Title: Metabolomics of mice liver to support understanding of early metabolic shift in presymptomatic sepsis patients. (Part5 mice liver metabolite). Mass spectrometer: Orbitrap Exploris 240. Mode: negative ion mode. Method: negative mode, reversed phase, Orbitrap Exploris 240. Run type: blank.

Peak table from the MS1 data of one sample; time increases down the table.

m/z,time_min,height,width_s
288.021,4.04,2.6e4,4
233.051,4.04,2.5e4,3
128.878,4.05,8.1e4,8
164.836,4.05,6.9e4,7
187.861,4.05,5.9e4,6
183.848,4.05,5.1e4,7
403.008,4.05,5.0e4,6
274.038,4.05,4.7e4,4
203.889,4.05,4.1e4,30
153.900,4.05,4.1e4,8
189.858,4.05,4.0e4,6
352.054,4.05,3.3e4,5
238.858,4.05,3.3e4,6
92.920,4.05,3.3e4,6
185.845,4.05,2.8e4,9
210.885,4.06,3.2e4,8
106.944,4.07,3.9e4,20
455.787,4.12,4.9e4,57
208.934,4.12,2.7e4,9
141.912,4.13,6.5e4,248
265.890,4.14,9.8e4,46
242.887,4.14,8.2e4,87
210.879,4.14,7.0e4,11
216.871,4.14,4.8e4,15
244.884,4.14,3.0e4,13
461.795,4.17,4.0e4,25
496.790,4.18,5.9e4,202
117.929,4.18,3.8e4,141
455.758,4.18,3.4e4,26
509.797,4.18,3.1e4,26
190.888,4.18,2.8e4,19
539.788,4.18,2.7e4,9
162.934,4.18,2.4e4,19
235.942,4.18,2.3e4,17
498.785,4.19,7.3e4,25
263.866,4.19,4.3e4,87
469.781,4.19,4.1e4,11
315.864,4.19,4.0e4,17
342.825,4.19,3.4e4,21
261.851,4.19,2.8e4,12
502.780,4.19,2.4e4,7
164.895,4.21,2.8e4,15
158.893,4.21,2.6e4,13
646.686,4.22,3.3e4,42
332.796,4.23,2.5e4,45
102.934,4.25,7.2e4,24
145.941,4.25,5.2e4,14
657.717,4.25,4.1e4,41
208.935,4.25,2.7e4,8
212.882,4.31,3.6e4,19
334.838,4.32,3.3e4,18
159.869,4.33,5.7e4,16
316.801,4.35,3.4e4,11
274.960,4.35,2.5e4,79
253.965,4.37,4.2e4,11
216.870,4.38,4.0e4,10
295.882,4.47,5.0e4,72
218.868,4.47,3.3e4,20
171.879,4.48,4.7e4,87
119.907,4.48,4.6e4,11
255.861,4.48,3.3e4,13
173.876,4.48,3.2e4,71
217.871,4.48,3.0e4,86
203.890,4.50,2.6e4,17
191.020,4.52,4.5e4,15
227.905,4.52,3.6e4,5
229.902,4.52,2.7e4,8
216.870,4.55,4.2e4,58
177.845,4.57,3.4e4,68
216.870,4.57,3.4e4,10
138.860,4.62,2.3e4,110
133.906,4.63,8.5e4,3
145.941,4.63,4.9e4,44
599.718,4.63,2.8e4,85
420.789,4.63,2.3e4,10
494.790,4.66,8.3e4,89
210.885,4.67,4.9e4,12
231.871,4.69,9.3e4,82
453.786,4.69,8.5e4,87
137.036,4.80,3.4e4,15
102.934,4.84,6.9e4,73
103.040,4.86,4.5e4,13
237.933,4.87,3.7e4,9
611.718,4.88,4.9e4,45
133.907,4.89,1.0e5,14
247.885,4.92,2.8e4,53
495.791,4.95,2.6e4,9
191.932,4.98,2.3e4,36
216.872,4.99,3.2e4,12
285.853,5.01,6.2e4,72
229.902,5.01,4.4e4,22
184.856,5.01,3.6e4,5
163.897,5.03,5.5e4,3
99.926,5.03,4.5e4,3
134.895,5.03,4.1e4,4
130.937,5.03,4.0e4,4
121.904,5.03,3.7e4,8
255.861,5.03,3.5e4,14
142.914,5.03,3.2e4,4
257.819,5.04,9.2e4,72
247.962,5.04,3.9e4,25
324.835,5.04,2.6e4,14
673.705,5.04,2.4e4,38
230.874,5.07,2.3e4,41
210.867,5.10,2.4e4,26
103.040,5.11,5.4e4,24
534.780,5.11,3.5e4,31
227.905,5.12,5.8e4,28
237.934,5.12,5.5e4,17
220.845,5.15,2.5e4,62
211.831,5.16,2.9e4,52
484.789,5.18,4.6e4,55
556.720,5.18,3.6e4,38
252.830,5.18,2.4e4,29
218.817,5.22,2.8e4,51
310.857,5.23,2.4e4,32
255.822,5.24,8.7e4,75
223.840,5.24,3.7e4,74
217.851,5.24,2.4e4,69
275.824,5.24,2.4e4,41
277.877,5.24,2.3e4,70
472.834,5.26,3.1e4,27
193.840,5.26,2.4e4,14
265.877,5.29,2.3e4,23
185.884,5.30,4.3e4,56
375.843,5.30,3.9e4,55
259.816,5.30,3.6e4,17
476.776,5.32,4.5e4,36
285.909,5.32,3.9e4,79
318.798,5.34,4.1e4,18
115.921,5.36,5.2e4,3
101.934,5.36,5.1e4,7
185.875,5.36,5.0e4,48
289.934,5.36,4.8e4,43
142.914,5.36,4.8e4,4
163.897,5.36,4.8e4,3
232.859,5.36,3.5e4,41
420.841,5.36,3.5e4,33
134.895,5.36,3.2e4,11
165.844,5.37,1.0e5,71
203.886,5.37,8.3e4,35
215.905,5.37,2.9e4,33
275.880,5.38,5.5e4,76
466.817,5.38,3.6e4,35
349.836,5.40,4.0e4,13
262.858,5.40,2.9e4,9
157.899,5.41,8.0e4,43
203.844,5.41,4.4e4,65
273.827,5.41,2.5e4,29
279.905,5.42,8.1e4,35
230.843,5.42,7.9e4,51
218.868,5.42,3.4e4,12
193.857,5.42,2.5e4,21
242.852,5.43,3.9e4,56
304.909,5.43,2.4e4,27
328.828,5.46,6.6e4,37
267.848,5.46,5.5e4,73
237.931,5.46,2.8e4,19
214.867,5.46,2.8e4,16
227.879,5.46,2.4e4,34
338.859,5.47,9.3e4,79
265.851,5.47,7.0e4,74
233.861,5.47,4.3e4,28
280.869,5.47,2.6e4,13
486.787,5.47,2.5e4,40
224.895,5.48,8.1e4,40
234.924,5.48,6.5e4,25
521.774,5.48,5.0e4,62
533.775,5.48,5.0e4,48
235.858,5.48,3.7e4,20
724.702,5.48,2.6e4,4
281.902,5.48,2.5e4,14
195.903,5.48,2.5e4,6
143.865,5.49,2.8e4,28
305.870,5.50,2.9e4,21
199.007,5.50,2.8e4,13
334.035,5.52,9.2e4,4
299.919,5.52,7.8e4,5
301.989,5.52,6.3e4,3
143.952,5.52,6.2e4,4
361.071,5.52,6.0e4,3
473.988,5.52,5.2e4,3
189.940,5.52,4.7e4,5
186.934,5.52,3.8e4,5
295.999,5.52,3.5e4,3
87.009,5.52,3.4e4,215
305.021,5.52,3.3e4,3
543.970,5.52,3.3e4,3
158.847,5.52,3.2e4,8
286.032,5.52,3.2e4,3
580.911,5.52,3.0e4,5
141.936,5.52,3.0e4,5
324.065,5.52,2.9e4,3
100.953,5.52,2.9e4,15
611.914,5.52,2.7e4,4
203.074,5.52,2.3e4,18
89.941,5.52,2.3e4,7
288.091,5.53,9.5e4,3
591.106,5.53,9.4e4,3
766.040,5.53,9.0e4,3
503.152,5.53,8.6e4,3
229.937,5.53,8.4e4,4
262.018,5.53,8.3e4,3
316.057,5.53,8.2e4,3
429.977,5.53,7.6e4,3
265.023,5.53,7.4e4,3
325.014,5.53,7.1e4,3
322.998,5.53,7.1e4,3
556.167,5.53,6.8e4,3
309.984,5.53,6.1e4,3
271.059,5.53,6.1e4,3
157.931,5.53,5.7e4,4
507.164,5.53,5.7e4,3
302.080,5.53,5.7e4,3
185.947,5.53,5.4e4,4
493.993,5.53,5.3e4,3
306.028,5.53,5.3e4,3
367.027,5.53,5.3e4,3
175.942,5.53,5.2e4,5
316.018,5.53,5.0e4,3
344.006,5.53,4.8e4,3
626.149,5.53,4.7e4,3
290.058,5.53,4.4e4,3
508.010,5.53,4.0e4,3
154.947,5.53,3.4e4,7
465.954,5.53,3.3e4,3
361.055,5.53,3.2e4,3
201.071,5.53,3.2e4,5
659.094,5.53,3.1e4,3
448.011,5.53,3.0e4,3
272.048,5.54,8.4e4,3
434.980,5.54,8.3e4,5
355.076,5.54,7.4e4,4
531.970,5.54,4.9e4,4
378.008,5.54,4.9e4,3
621.914,5.54,4.3e4,3
324.006,5.54,4.1e4,3
453.954,5.54,3.9e4,4
241.083,5.54,3.8e4,5
252.997,5.54,3.6e4,3
147.942,5.54,3.2e4,12
260.096,5.54,2.9e4,3
287.088,5.54,2.6e4,3
94.917,5.54,2.5e4,7
607.102,5.54,2.4e4,3
339.838,5.55,8.5e4,8
210.950,5.55,5.4e4,5
130.875,5.55,4.3e4,8
311.843,5.55,3.0e4,8
386.004,5.55,2.4e4,5
238.858,5.56,9.7e4,4
134.988,5.56,8.0e4,114
163.929,5.56,7.8e4,5
136.872,5.56,5.0e4,8
98.907,5.56,4.9e4,19
155.897,5.56,4.1e4,10
340.836,5.56,3.5e4,76
228.960,5.56,3.1e4,10
159.895,5.56,3.1e4,6
375.977,5.56,2.9e4,4
365.948,5.57,2.6e4,3
255.822,5.58,9.4e4,64
265.890,5.59,4.1e4,42
455.787,5.59,3.1e4,30
283.856,5.61,9.6e4,73
199.899,5.61,9.4e4,48
189.870,5.61,9.1e4,71
153.913,5.61,7.4e4,38
275.918,5.61,4.3e4,17
169.907,5.61,3.6e4,28
673.705,5.61,2.6e4,40
657.717,5.62,3.7e4,40
177.845,5.62,3.4e4,54
463.792,5.62,2.4e4,36
191.932,5.63,2.4e4,17
122.894,5.64,6.3e4,81
599.718,5.64,2.8e4,12
492.795,5.64,2.5e4,6
443.758,5.64,2.4e4,17
465.787,5.65,8.9e4,51
498.785,5.65,5.4e4,38
145.881,5.67,4.3e4,27
220.909,5.67,3.1e4,36
500.784,5.67,2.9e4,37
342.825,5.67,2.3e4,46
126.874,5.68,4.9e4,76
317.973,5.69,2.8e4,3
265.851,5.70,7.7e4,79
157.863,5.72,4.3e4,28
232.859,5.72,3.3e4,48
211.831,5.72,3.2e4,34
237.931,5.72,2.9e4,13
199.805,5.73,7.5e4,57
285.853,5.73,6.7e4,76
267.848,5.73,5.2e4,69
210.879,5.73,4.3e4,27
218.868,5.73,3.1e4,41
155.909,5.73,2.4e4,49
234.855,5.73,2.4e4,32
179.842,5.79,3.6e4,22
216.870,5.80,3.8e4,34
558.717,5.80,2.3e4,59
143.884,5.81,6.3e4,56
244.884,5.81,4.2e4,14
134.895,5.81,4.0e4,12
208.837,5.81,2.4e4,9
259.816,5.82,3.4e4,60
186.904,5.85,2.8e4,15
195.904,5.86,2.8e4,23
102.934,5.87,6.3e4,16
181.907,5.87,2.5e4,59
252.916,5.90,9.3e4,71
223.840,5.91,4.6e4,74
275.880,5.92,5.9e4,85
294.869,5.92,2.4e4,22
611.717,5.94,4.7e4,32
255.861,5.94,2.7e4,39
242.887,5.96,7.9e4,79
309.857,5.96,4.2e4,69
466.793,5.96,3.9e4,36
654.720,5.96,2.8e4,28
420.789,5.99,2.4e4,22
456.788,6.00,2.8e4,24
453.786,6.01,7.0e4,69
322.879,6.01,2.7e4,9
185.884,6.03,4.5e4,75
217.871,6.03,2.5e4,56
173.876,6.04,3.1e4,96
275.824,6.05,3.0e4,8
215.905,6.05,2.9e4,32
247.885,6.05,2.8e4,54
273.827,6.05,2.5e4,60
165.844,6.06,9.6e4,80
171.879,6.06,4.5e4,79
230.874,6.07,2.5e4,64
217.851,6.09,2.5e4,72
646.686,6.11,2.5e4,37
494.790,6.12,9.0e4,63
102.934,6.13,6.0e4,13
124.891,6.13,2.5e4,46
346.047,6.13,2.5e4,3
556.720,6.14,4.5e4,13
252.830,6.14,3.2e4,51
555.722,6.14,2.5e4,9
171.012,6.16,4.1e4,7
298.835,6.16,4.1e4,29
408.789,6.16,4.0e4,8
214.880,6.16,3.7e4,92
159.887,6.16,3.1e4,44
75.009,6.17,4.3e4,34
243.033,6.19,4.6e4,3
174.829,6.19,4.5e4,61
238.858,6.20,9.3e4,35
240.855,6.21,6.0e4,43
145.051,6.21,2.8e4,5
227.879,6.21,2.4e4,83
143.865,6.22,4.1e4,32
88.933,6.25,2.4e4,5
203.844,6.27,5.4e4,34
127.942,6.27,2.6e4,8
218.868,6.28,3.0e4,48
128.871,6.28,2.9e4,83
159.855,6.28,2.4e4,50
488.829,6.28,2.3e4,19
218.817,6.30,5.4e4,12
159.860,6.30,3.3e4,20
679.705,6.30,2.3e4,40
311.943,6.31,9.7e4,4
303.913,6.31,9.4e4,22
291.885,6.31,6.8e4,4
302.913,6.31,2.9e4,4
277.877,6.33,2.9e4,69
365.885,6.33,2.3e4,24
102.934,6.37,6.0e4,12
165.019,6.37,5.0e4,5
121.029,6.38,2.7e4,6
261.900,6.39,2.8e4,14
318.798,6.40,6.7e4,34
134.875,6.40,3.5e4,64
278.829,6.40,2.8e4,40
262.858,6.42,3.3e4,22
134.895,6.45,9.1e4,4
115.921,6.45,8.3e4,4
99.926,6.45,7.5e4,4
165.894,6.45,5.4e4,4
158.939,6.45,3.7e4,12
199.851,6.45,3.5e4,15
222.985,6.45,3.3e4,16
175.942,6.45,2.5e4,20
410.812,6.45,2.4e4,54
342.825,6.45,2.4e4,8
219.951,6.46,4.2e4,51
174.865,6.46,3.6e4,83
195.904,6.46,3.6e4,62
394.903,6.46,3.0e4,36
679.706,6.46,2.4e4,6
213.964,6.47,8.6e4,3
102.934,6.47,5.6e4,5
305.952,6.47,3.5e4,3
88.933,6.47,2.3e4,19
